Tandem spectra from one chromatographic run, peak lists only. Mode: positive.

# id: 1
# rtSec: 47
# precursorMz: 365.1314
(158.927,20.4),
(168.008,12.5),
(299.178,25.0),
(299.771,31.6),
(339.221,20.4),
(365.137,100.0)
$$$$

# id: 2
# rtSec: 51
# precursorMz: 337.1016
(135.967,17.4),
(207.168,14.4),
(209.107,22.2),
(217.047,21.6),
(285.166,26.3),
(314.140,19.2),
(317.075,9.6),
(328.128,15.6),
(335.196,17.4),
(335.240,27.5),
(337.103,100.0)
$$$$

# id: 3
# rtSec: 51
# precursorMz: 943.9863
(164.804,5.4),
(266.954,40.2),
(337.101,5.4),
(359.923,31.2),
(512.847,32.2),
(641.060,31.2),
(669.838,11.6),
(689.885,20.5),
(779.701,25.9),
(803.026,26.8),
(943.978,100.0),
(944.000,66.1)
$$$$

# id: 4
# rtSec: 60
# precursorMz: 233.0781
(163.015,33.9),
(186.957,40.4),
(193.978,36.7),
(194.941,45.9),
(233.077,100.0)
$$$$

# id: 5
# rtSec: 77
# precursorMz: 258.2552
(118.870,37.0),
(165.080,23.9),
(166.980,37.0),
(207.131,52.2),
(208.049,16.3),
(230.002,46.7),
(237.082,35.9),
(247.739,20.7),
(256.260,43.5),
(258.252,100.0)
$$$$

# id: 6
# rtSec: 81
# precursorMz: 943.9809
(299.274,16.2),
(365.126,20.6),
(522.883,4.4),
(612.642,23.5),
(629.781,18.4),
(634.680,31.6),
(648.823,4.4),
(738.326,22.8),
(739.035,12.5),
(746.330,24.3),
(777.107,31.6),
(824.670,23.5),
(846.110,11.0),
(887.157,19.1),
(918.029,14.7),
(938.507,8.8),
(941.503,33.8),
(943.977,100.0)
$$$$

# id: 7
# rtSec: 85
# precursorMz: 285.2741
(89.072,30.4),
(107.082,41.5),
(117.088,31.1),
(128.078,25.9),
(131.000,25.9),
(135.084,26.7),
(145.123,22.2),
(167.134,36.3),
(176.103,26.7),
(182.005,32.6),
(190.787,40.0),
(199.036,32.6),
(201.899,40.7),
(231.192,24.4),
(244.989,27.4),
(261.231,25.2),
(271.250,26.7),
(285.273,100.0)
$$$$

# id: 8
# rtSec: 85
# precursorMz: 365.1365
(136.899,2.8),
(214.803,8.7),
(214.829,3.6),
(253.961,8.2),
(363.288,9.3),
(365.135,100.0)
$$$$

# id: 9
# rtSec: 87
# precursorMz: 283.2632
(161.092,83.7),
(172.943,89.8),
(178.161,87.7),
(201.182,87.7),
(220.219,73.5),
(221.221,67.3),
(225.248,93.9),
(228.200,73.5),
(229.217,77.5),
(243.242,93.9),
(244.986,100.0),
(265.265,71.4)
$$$$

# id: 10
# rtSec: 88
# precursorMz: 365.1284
(134.098,7.9),
(144.135,9.6),
(226.960,12.5),
(239.235,13.7),
(256.094,11.1),
(273.849,7.0),
(277.020,12.2),
(279.155,8.7),
(293.279,18.4),
(296.040,12.2),
(307.131,11.1),
(317.206,17.5),
(322.259,18.9),
(345.281,14.9),
(363.174,15.5),
(365.134,100.0)
$$$$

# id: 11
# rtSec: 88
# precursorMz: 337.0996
(184.184,64.8),
(262.998,100.0),
(264.867,76.0),
(277.030,70.4),
(316.140,50.0),
(318.235,25.9),
(320.875,53.7),
(331.696,29.6),
(335.141,53.7),
(335.218,83.3)
$$$$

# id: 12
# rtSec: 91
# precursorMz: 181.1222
(98.967,34.8),
(116.953,30.3),
(123.042,38.4),
(125.062,31.2),
(139.957,39.3),
(141.956,100.0),
(142.971,31.2),
(154.987,32.2),
(156.142,32.2),
(159.972,65.2),
(163.106,33.0),
(179.154,36.6)
$$$$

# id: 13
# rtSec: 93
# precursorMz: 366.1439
(151.006,54.7),
(190.001,60.0),
(204.006,54.7),
(216.926,52.0),
(262.133,49.4),
(263.963,77.3),
(265.145,62.7),
(281.878,25.3),
(333.369,69.3),
(346.013,46.7),
(352.852,54.7),
(364.214,68.0),
(364.449,36.0),
(366.141,100.0)
$$$$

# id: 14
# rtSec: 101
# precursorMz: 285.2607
(113.060,79.6),
(175.148,91.8),
(177.169,57.2),
(205.196,91.8),
(247.172,100.0),
(267.256,81.6)
$$$$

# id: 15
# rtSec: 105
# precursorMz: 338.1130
(90.894,50.0),
(128.922,53.2),
(133.995,100.0),
(160.976,58.1),
(165.021,58.1),
(169.023,50.0),
(181.846,53.2),
(256.926,66.1),
(293.058,77.4),
(295.314,43.6),
(313.209,48.4)
$$$$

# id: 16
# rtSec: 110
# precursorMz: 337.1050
(91.055,13.8),
(123.113,15.2),
(173.016,7.7),
(193.006,12.6),
(207.980,9.5),
(213.022,13.8),
(218.877,8.0),
(223.918,12.6),
(249.823,8.9),
(293.068,13.2),
(295.188,7.5),
(296.814,9.7),
(304.305,2.9),
(313.230,12.6),
(335.116,10.0),
(335.156,6.6),
(335.225,12.3),
(337.103,100.0)
$$$$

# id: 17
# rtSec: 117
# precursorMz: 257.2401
(95.085,34.3),
(123.910,100.0),
(135.112,30.6),
(157.115,38.8),
(167.140,28.4),
(174.983,26.9),
(201.191,38.8),
(213.921,35.8),
(216.048,4.5),
(257.239,20.9)
$$$$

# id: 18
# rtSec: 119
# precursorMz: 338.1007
(151.009,62.1),
(173.048,67.6),
(258.905,40.6),
(264.145,62.1),
(293.051,75.7),
(297.703,56.8),
(335.666,100.0),
(336.163,100.0)
$$$$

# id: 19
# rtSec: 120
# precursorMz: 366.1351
(131.003,54.2),
(191.968,100.0),
(245.753,54.2),
(256.878,55.9),
(260.268,66.1),
(271.952,61.0),
(300.878,86.4),
(303.077,86.4),
(307.061,50.9),
(312.192,45.7),
(315.061,71.2),
(318.665,64.4),
(323.071,76.2),
(329.854,35.6),
(341.214,37.3),
(350.217,67.8),
(364.267,67.8),
(366.135,89.8)
$$$$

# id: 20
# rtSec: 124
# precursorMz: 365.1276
(105.035,76.4),
(133.831,60.0),
(151.096,92.7),
(174.898,76.4),
(209.081,74.5),
(209.167,80.0),
(213.248,100.0),
(244.868,72.7),
(253.210,67.2),
(254.066,85.4),
(280.140,69.1),
(305.132,58.2),
(322.252,94.5),
(323.164,78.2),
(325.196,65.5),
(328.882,78.2),
(347.307,67.2),
(352.429,60.0)
$$$$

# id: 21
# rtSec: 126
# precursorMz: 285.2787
(118.095,16.3),
(133.086,26.2),
(145.128,17.2),
(148.895,14.0),
(199.208,12.2),
(218.857,16.3),
(223.206,7.7),
(243.232,15.4),
(254.917,18.1),
(257.213,19.5),
(260.978,18.1),
(263.007,16.3),
(265.038,17.7),
(265.226,11.8),
(283.153,15.4),
(285.280,100.0)
$$$$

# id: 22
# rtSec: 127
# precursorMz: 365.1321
(90.127,7.5),
(149.031,6.6),
(208.112,7.3),
(221.038,8.1),
(274.769,1.3),
(279.121,8.3),
(280.920,7.5),
(281.110,8.6),
(297.109,6.2),
(308.018,4.9),
(323.028,8.3),
(359.248,7.3),
(365.134,100.0)
$$$$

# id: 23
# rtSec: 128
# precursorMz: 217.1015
(160.093,70.7),
(176.944,100.0),
(177.928,69.0),
(195.946,89.6),
(196.914,75.9),
(215.224,77.6)
$$$$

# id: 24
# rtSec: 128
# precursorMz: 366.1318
(176.106,75.5),
(206.888,87.8),
(213.068,34.7),
(217.930,75.5),
(219.868,73.5),
(221.041,69.4),
(250.948,87.8),
(284.158,24.5),
(285.270,36.7),
(308.850,63.3),
(310.850,100.0),
(327.242,53.0),
(348.971,83.7),
(349.093,57.2),
(359.836,85.7),
(362.818,95.9),
(363.667,34.7),
(364.404,53.0)
$$$$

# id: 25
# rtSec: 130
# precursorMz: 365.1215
(105.126,100.0),
(243.080,33.3),
(251.089,70.8),
(266.775,70.8),
(267.165,64.6),
(276.008,64.6),
(298.889,89.6),
(312.020,60.4),
(319.237,12.5),
(322.860,37.5),
(363.178,50.0)
$$$$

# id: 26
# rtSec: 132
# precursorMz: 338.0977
(169.054,94.4),
(183.019,66.7),
(223.099,88.9),
(303.122,97.2),
(314.987,100.0),
(321.313,88.9),
(323.211,80.6),
(338.096,41.7)
$$$$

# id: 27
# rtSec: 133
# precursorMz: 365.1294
(105.035,14.4),
(198.195,8.6),
(209.988,12.0),
(255.015,12.4),
(255.098,14.1),
(270.883,10.3),
(287.064,8.6),
(291.081,13.1),
(323.214,4.1),
(339.245,15.5),
(342.792,18.6),
(361.102,10.3),
(365.132,100.0)
$$$$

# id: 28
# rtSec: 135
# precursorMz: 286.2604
(96.093,84.8),
(102.993,100.0),
(132.958,76.1),
(138.966,84.8),
(139.006,76.1),
(144.015,89.1),
(167.804,82.6),
(229.214,69.6),
(233.212,86.9),
(244.999,58.7),
(266.141,73.9),
(267.946,95.7),
(281.006,69.6),
(283.970,60.9),
(284.282,63.0)
$$$$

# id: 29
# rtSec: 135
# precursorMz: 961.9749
(417.143,4.1),
(632.976,20.9),
(696.944,16.9),
(709.766,14.2),
(748.872,29.1),
(786.747,21.6),
(787.830,16.9),
(800.822,27.7),
(806.153,22.3),
(849.918,24.3),
(872.340,29.7),
(877.061,12.2),
(911.642,8.8),
(923.809,20.3),
(952.104,15.5),
(959.955,100.0),
(960.099,20.3),
(961.971,29.1)
$$$$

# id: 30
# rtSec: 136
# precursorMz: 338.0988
(160.998,83.0),
(167.099,73.5),
(175.135,96.2),
(266.804,52.8),
(283.042,56.6),
(296.845,100.0),
(297.676,32.1),
(300.885,62.2),
(303.233,94.3),
(304.677,49.0),
(305.070,54.7),
(319.938,81.1),
(320.070,73.5),
(321.870,86.8),
(327.105,84.9),
(335.178,47.1),
(336.191,81.1)
$$$$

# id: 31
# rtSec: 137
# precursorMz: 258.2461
(127.096,22.9),
(167.189,54.3),
(177.949,65.7),
(191.841,8.6),
(206.093,50.0),
(239.162,100.0),
(256.273,61.4)
$$$$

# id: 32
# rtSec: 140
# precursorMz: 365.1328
(204.069,15.7),
(270.922,14.6),
(288.053,14.2),
(345.943,21.4),
(353.810,16.5),
(365.136,100.0)
$$$$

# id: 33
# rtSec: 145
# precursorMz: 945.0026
(185.957,13.1),
(345.854,63.1),
(381.115,82.6),
(589.828,100.0),
(683.866,84.8),
(690.110,67.4),
(734.239,47.8),
(737.148,65.2),
(759.240,41.3),
(760.799,47.8),
(761.897,23.9),
(762.502,39.1),
(766.023,73.9),
(771.077,56.6),
(799.899,58.7),
(807.816,54.4),
(945.000,67.4),
(945.014,82.6)
$$$$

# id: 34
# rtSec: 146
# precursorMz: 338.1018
(233.078,55.3),
(244.999,72.3),
(249.905,72.3),
(257.073,74.5),
(263.004,97.9),
(267.812,87.2),
(289.968,78.7),
(292.894,74.5),
(294.241,100.0),
(294.333,19.2),
(316.890,57.5),
(319.283,74.5)
$$$$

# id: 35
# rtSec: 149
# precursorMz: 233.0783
(195.940,14.1),
(211.989,29.1),
(213.993,13.6),
(216.932,19.4),
(231.011,10.7),
(233.080,100.0)
$$$$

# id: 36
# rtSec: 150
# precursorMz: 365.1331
(114.000,6.3),
(158.924,7.2),
(168.109,8.0),
(170.011,5.0),
(217.064,5.0),
(233.215,5.0),
(247.088,5.9),
(254.247,5.5),
(264.970,9.8),
(279.082,6.7),
(320.280,6.0),
(339.213,5.0),
(339.844,5.0),
(346.036,8.5),
(346.354,7.8),
(348.194,6.2),
(361.738,6.3),
(365.134,100.0)
$$$$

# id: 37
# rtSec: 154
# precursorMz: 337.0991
(187.121,27.3),
(210.886,70.9),
(235.284,69.1),
(253.122,87.2),
(257.277,40.0),
(264.870,63.6),
(285.122,98.2),
(285.173,56.3),
(286.236,29.1),
(292.057,30.9),
(303.726,92.7),
(307.847,72.7),
(309.904,47.3),
(313.030,20.0),
(327.980,100.0),
(335.196,65.5)
$$$$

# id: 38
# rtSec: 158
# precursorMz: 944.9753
(373.830,56.9),
(422.453,100.0),
(425.215,62.7),
(527.198,68.6),
(626.244,21.6),
(652.311,72.6),
(692.066,23.5),
(746.760,58.8),
(751.625,27.4),
(770.684,66.7),
(782.604,19.6),
(796.777,58.8),
(809.581,62.7),
(821.974,37.2),
(912.140,25.5),
(944.987,96.1)
$$$$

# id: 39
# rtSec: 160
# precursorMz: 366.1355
(131.943,100.0),
(167.961,71.5),
(225.980,95.9),
(243.090,51.0),
(251.187,85.7),
(339.231,73.5),
(359.848,34.7),
(361.250,51.0)
$$$$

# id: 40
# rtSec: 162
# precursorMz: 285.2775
(96.924,17.9),
(101.063,13.9),
(117.091,21.5),
(141.088,18.7),
(159.135,13.9),
(187.191,15.1),
(231.165,20.7),
(240.154,13.5),
(242.885,15.9),
(244.021,16.3),
(244.989,14.7),
(257.242,17.5),
(265.891,17.9),
(267.122,13.5),
(268.259,14.3),
(283.136,15.1),
(283.266,17.9),
(285.280,100.0)
$$$$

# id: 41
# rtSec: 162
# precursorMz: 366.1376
(144.927,51.1),
(211.751,37.2),
(296.797,21.3),
(334.049,39.4),
(346.239,48.9),
(349.350,25.5),
(357.390,36.2),
(359.251,38.3),
(361.280,29.8),
(363.804,19.1),
(366.137,100.0)
$$$$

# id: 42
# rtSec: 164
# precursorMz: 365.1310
(100.096,11.9),
(107.082,10.0),
(111.115,15.8),
(220.993,8.6),
(227.875,14.2),
(243.102,11.9),
(250.994,10.6),
(312.684,11.1),
(322.860,3.6),
(324.130,11.4),
(325.092,8.6),
(338.945,9.7),
(341.217,9.7),
(342.033,5.6),
(363.094,12.2),
(365.133,100.0)
$$$$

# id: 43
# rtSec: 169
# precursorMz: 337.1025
(94.030,9.6),
(170.052,13.7),
(183.032,12.4),
(214.893,13.7),
(255.110,11.7),
(258.721,11.3),
(265.284,11.0),
(271.063,13.7),
(273.101,15.5),
(273.233,16.8),
(290.853,11.0),
(318.206,14.4),
(321.712,10.0),
(330.030,17.9),
(331.699,10.7),
(335.204,23.7),
(335.232,11.3),
(337.103,100.0)
$$$$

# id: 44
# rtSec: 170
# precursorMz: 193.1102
(130.961,56.9),
(133.983,46.5),
(134.103,51.7),
(135.052,96.5),
(144.958,79.3),
(150.095,50.0),
(151.084,100.0),
(167.977,69.0),
(176.018,56.9),
(181.079,69.0)
$$$$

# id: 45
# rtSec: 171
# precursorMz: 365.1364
(132.996,10.7),
(199.011,11.9),
(211.051,6.8),
(233.081,6.8),
(251.149,10.2),
(280.256,10.0),
(301.108,8.8),
(304.263,9.0),
(313.258,9.7),
(313.878,8.0),
(319.934,6.3),
(321.887,6.6),
(331.199,8.0),
(339.318,11.2),
(352.769,12.9),
(357.205,9.2),
(363.215,9.0),
(365.134,100.0)
$$$$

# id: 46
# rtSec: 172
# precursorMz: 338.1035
(101.927,66.1),
(126.070,62.7),
(126.117,33.9),
(213.027,66.1),
(241.036,89.8),
(242.782,66.1),
(275.981,94.9),
(284.091,55.9),
(294.002,100.0),
(299.167,94.9),
(299.963,64.4),
(314.023,50.8),
(320.279,61.0),
(331.214,57.6),
(334.289,20.3),
(335.269,47.4),
(336.264,27.1),
(338.107,59.3)
$$$$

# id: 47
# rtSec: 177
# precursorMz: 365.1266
(168.067,68.5),
(262.985,75.9),
(264.022,27.8),
(280.863,40.7),
(288.706,83.3),
(290.230,70.4),
(300.892,94.5),
(300.943,87.1),
(303.039,88.9),
(326.320,16.7),
(342.214,64.8),
(349.179,61.1),
(359.248,100.0),
(363.216,59.3),
(363.250,66.7)
$$$$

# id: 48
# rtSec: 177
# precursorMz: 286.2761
(131.005,79.6),
(138.966,65.3),
(151.006,63.3),
(154.987,79.6),
(157.095,59.2),
(162.903,67.3),
(177.002,79.6),
(201.041,81.6),
(216.086,85.7),
(229.031,95.9),
(242.947,89.8),
(248.234,77.6),
(271.217,100.0),
(284.293,85.7)
$$$$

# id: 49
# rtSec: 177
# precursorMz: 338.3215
(85.975,90.7),
(151.097,85.2),
(221.790,14.8),
(241.160,100.0),
(293.102,64.8),
(295.013,59.3),
(307.131,70.4),
(320.283,92.6),
(330.233,77.8)
$$$$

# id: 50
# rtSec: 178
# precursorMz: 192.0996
(108.077,20.9),
(130.009,19.7),
(134.067,18.9),
(149.080,16.5),
(150.097,23.3),
(151.952,19.3),
(152.952,22.5),
(164.074,12.0),
(181.077,17.3),
(192.101,100.0)
$$$$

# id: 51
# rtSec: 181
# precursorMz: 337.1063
(111.992,8.9),
(149.007,12.6),
(158.959,18.5),
(199.048,13.0),
(218.833,17.8),
(246.953,7.0),
(264.161,11.9),
(270.775,17.0),
(278.038,8.5),
(283.032,8.9),
(302.163,18.5),
(304.107,16.3),
(317.050,5.9),
(317.167,13.7),
(321.288,14.8),
(335.119,9.3),
(335.214,14.1),
(337.104,100.0)
$$$$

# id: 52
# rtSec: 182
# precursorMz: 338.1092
(76.979,35.0),
(116.992,100.0),
(136.950,80.0),
(151.099,66.7),
(283.293,60.0),
(286.831,53.3),
(295.204,50.0),
(295.895,63.4),
(338.105,71.7)
$$$$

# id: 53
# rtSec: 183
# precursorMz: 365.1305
(154.089,9.3),
(195.100,11.3),
(200.897,11.7),
(215.051,8.9),
(223.073,8.0),
(233.078,8.0),
(233.854,8.4),
(250.903,10.0),
(253.042,9.1),
(278.958,12.8),
(284.115,11.1),
(286.027,9.7),
(298.060,10.2),
(311.292,10.8),
(322.159,10.8),
(339.040,8.6),
(355.661,11.5),
(365.134,100.0)
$$$$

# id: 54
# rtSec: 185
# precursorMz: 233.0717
(148.896,22.3),
(230.835,4.6),
(233.075,100.0)
$$$$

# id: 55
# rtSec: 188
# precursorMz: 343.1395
(105.032,36.0),
(110.042,28.0),
(123.042,32.0),
(132.992,26.4),
(163.074,100.0),
(163.114,26.4),
(164.079,44.0),
(199.050,40.8),
(215.139,26.4),
(229.160,25.6),
(233.075,31.2),
(249.003,47.2),
(259.145,48.8),
(273.945,40.8),
(314.214,20.0),
(341.037,32.0),
(341.165,21.6),
(341.263,25.6)
$$$$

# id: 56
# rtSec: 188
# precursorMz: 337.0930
(224.120,80.9),
(239.189,61.7),
(243.754,66.0),
(255.050,63.9),
(267.012,76.6),
(275.063,91.5),
(279.144,72.3),
(282.948,74.5),
(295.201,83.0),
(300.174,100.0),
(330.410,51.1),
(333.696,70.2),
(335.178,76.6)
$$$$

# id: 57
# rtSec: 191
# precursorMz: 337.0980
(74.995,5.6),
(119.022,11.9),
(135.029,8.4),
(212.203,10.9),
(223.093,7.3),
(225.158,8.4),
(237.975,7.3),
(247.131,8.1),
(263.007,11.6),
(268.918,7.1),
(272.944,11.9),
(277.219,7.3),
(299.040,7.3),
(313.896,10.1),
(322.888,5.8),
(327.663,9.4),
(335.035,9.4),
(337.103,100.0)
$$$$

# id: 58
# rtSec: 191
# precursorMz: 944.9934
(226.945,100.0),
(395.045,83.3),
(398.924,89.5),
(457.686,12.5),
(500.722,45.8),
(596.419,64.6),
(803.144,81.2),
(807.487,91.7),
(812.535,75.0),
(819.009,79.1),
(842.160,43.7),
(851.299,52.1)
$$$$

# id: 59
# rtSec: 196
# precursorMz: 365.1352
(116.928,7.5),
(154.096,9.1),
(178.997,10.2),
(181.085,8.6),
(224.129,13.2),
(228.991,9.1),
(252.169,9.1),
(271.942,12.5),
(279.051,8.2),
(321.210,8.0),
(344.242,8.4),
(347.318,9.5),
(348.175,8.4),
(348.829,13.0),
(357.401,10.2),
(359.240,9.5),
(363.238,10.2),
(365.135,100.0)
$$$$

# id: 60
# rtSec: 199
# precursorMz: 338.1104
(206.184,24.3),
(215.142,48.6),
(236.920,56.7),
(243.245,45.9),
(261.010,45.9),
(281.073,51.3),
(285.068,47.3),
(292.193,39.2),
(294.890,36.5),
(299.096,56.7),
(299.974,43.2),
(317.990,44.6),
(336.221,18.9),
(338.107,100.0)
$$$$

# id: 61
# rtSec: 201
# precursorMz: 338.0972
(122.088,59.6),
(153.132,100.0),
(174.990,59.6),
(237.917,80.8),
(257.248,84.6),
(269.101,61.5),
(290.715,38.5),
(295.147,86.6),
(303.240,59.6),
(319.685,53.8),
(338.101,84.6)
$$$$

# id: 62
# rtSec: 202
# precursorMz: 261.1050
(121.061,69.0),
(140.045,100.0),
(145.964,78.6),
(148.985,92.9),
(177.010,97.6),
(251.764,88.1)
$$$$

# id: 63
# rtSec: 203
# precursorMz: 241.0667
(105.035,26.3),
(107.086,24.8),
(153.085,28.5),
(154.964,41.6),
(163.078,38.0),
(177.975,11.7),
(179.007,29.9),
(181.049,34.3),
(182.045,26.3),
(202.975,24.8),
(205.128,34.3),
(225.122,38.0),
(233.212,28.5),
(234.996,24.1),
(239.095,29.2),
(239.151,37.2),
(241.064,100.0)
$$$$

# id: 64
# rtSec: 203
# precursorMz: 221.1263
(107.078,7.3),
(135.054,36.7),
(135.080,41.3),
(141.954,27.5),
(163.032,38.5),
(196.933,38.5),
(199.112,53.2),
(203.117,31.2),
(221.127,100.0)
$$$$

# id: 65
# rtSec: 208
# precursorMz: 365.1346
(159.100,17.0),
(166.209,8.7),
(181.887,11.8),
(186.006,9.5),
(191.869,14.6),
(205.972,4.4),
(233.069,4.6),
(233.093,11.3),
(235.901,12.1),
(257.254,9.8),
(285.922,11.3),
(290.704,11.3),
(304.253,15.9),
(318.931,12.1),
(322.738,6.9),
(363.181,6.2),
(365.135,100.0)
$$$$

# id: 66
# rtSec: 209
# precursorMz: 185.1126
(100.937,14.6),
(101.953,15.7),
(113.966,11.2),
(116.962,9.4),
(117.967,9.4),
(127.046,16.9),
(128.096,20.6),
(141.955,27.0),
(145.099,14.6),
(146.098,15.7),
(156.143,13.5),
(158.142,12.4),
(159.067,20.2),
(163.116,27.7),
(169.124,14.2),
(170.964,10.1),
(183.145,18.0),
(185.116,100.0)
$$$$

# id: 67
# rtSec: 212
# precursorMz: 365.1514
(99.077,60.3),
(99.117,8.2),
(170.897,43.8),
(182.115,47.9),
(231.098,30.1),
(243.099,100.0),
(259.068,8.2),
(268.898,28.8),
(323.224,49.3),
(324.898,50.7),
(347.985,64.4)
$$$$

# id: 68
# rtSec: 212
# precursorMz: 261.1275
(158.929,23.1),
(170.135,32.7),
(245.139,34.0),
(259.087,17.3),
(261.127,100.0)
$$$$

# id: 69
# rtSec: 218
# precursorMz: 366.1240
(129.066,67.7),
(194.125,100.0),
(196.182,38.5),
(205.142,53.8),
(217.064,50.8),
(217.087,63.1),
(217.222,83.1),
(225.974,44.6),
(234.085,56.9),
(238.807,92.3),
(260.184,97.0),
(262.971,35.4),
(281.968,38.5),
(305.254,53.8),
(305.998,47.7),
(328.391,52.3)
$$$$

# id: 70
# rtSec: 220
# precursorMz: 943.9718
(282.115,66.7),
(383.676,12.5),
(522.933,56.2),
(551.378,68.8),
(577.125,29.2),
(581.119,62.5),
(581.988,75.0),
(677.659,68.8),
(703.712,66.7),
(712.802,100.0),
(853.135,39.6),
(853.984,45.8),
(910.109,58.3)
$$$$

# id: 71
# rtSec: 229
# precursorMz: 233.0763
(105.957,28.5),
(132.041,37.4),
(174.083,29.3),
(179.002,20.3),
(193.975,29.3),
(200.096,35.8),
(207.054,22.8),
(229.980,26.8),
(230.110,38.2),
(231.107,35.8),
(233.076,100.0)
$$$$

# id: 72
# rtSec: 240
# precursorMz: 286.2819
(104.847,63.1),
(113.961,53.6),
(131.000,100.0),
(159.130,53.6),
(193.914,38.1),
(209.158,39.3),
(215.066,41.7),
(215.194,51.2),
(244.999,45.2),
(250.182,36.9),
(259.087,54.7),
(261.067,46.4),
(274.076,30.9),
(284.155,47.6),
(284.302,57.1),
(286.280,48.8)
$$$$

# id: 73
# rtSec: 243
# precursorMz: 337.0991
(162.934,49.3),
(168.217,36.4),
(174.951,39.0),
(187.857,44.2),
(211.977,61.0),
(221.038,58.4),
(223.095,61.0),
(232.007,70.2),
(269.032,58.4),
(276.997,40.3),
(286.017,59.7),
(295.190,54.5),
(311.089,45.5),
(317.110,58.4),
(319.860,44.2),
(335.112,51.9),
(335.206,100.0),
(335.237,55.9)
$$$$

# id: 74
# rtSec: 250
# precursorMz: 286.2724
(149.014,100.0),
(193.784,76.9),
(244.996,48.1),
(259.093,50.0),
(263.014,80.8),
(284.054,80.8),
(284.141,86.5)
$$$$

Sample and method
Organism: Homo sapiens
Acquired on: maXis
Run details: clinical group: healthy; extract: ethanol-water (1:1); method: electrospray ionization (positive), C18 reverse phase, maXis Impact; material: skin swab
Project: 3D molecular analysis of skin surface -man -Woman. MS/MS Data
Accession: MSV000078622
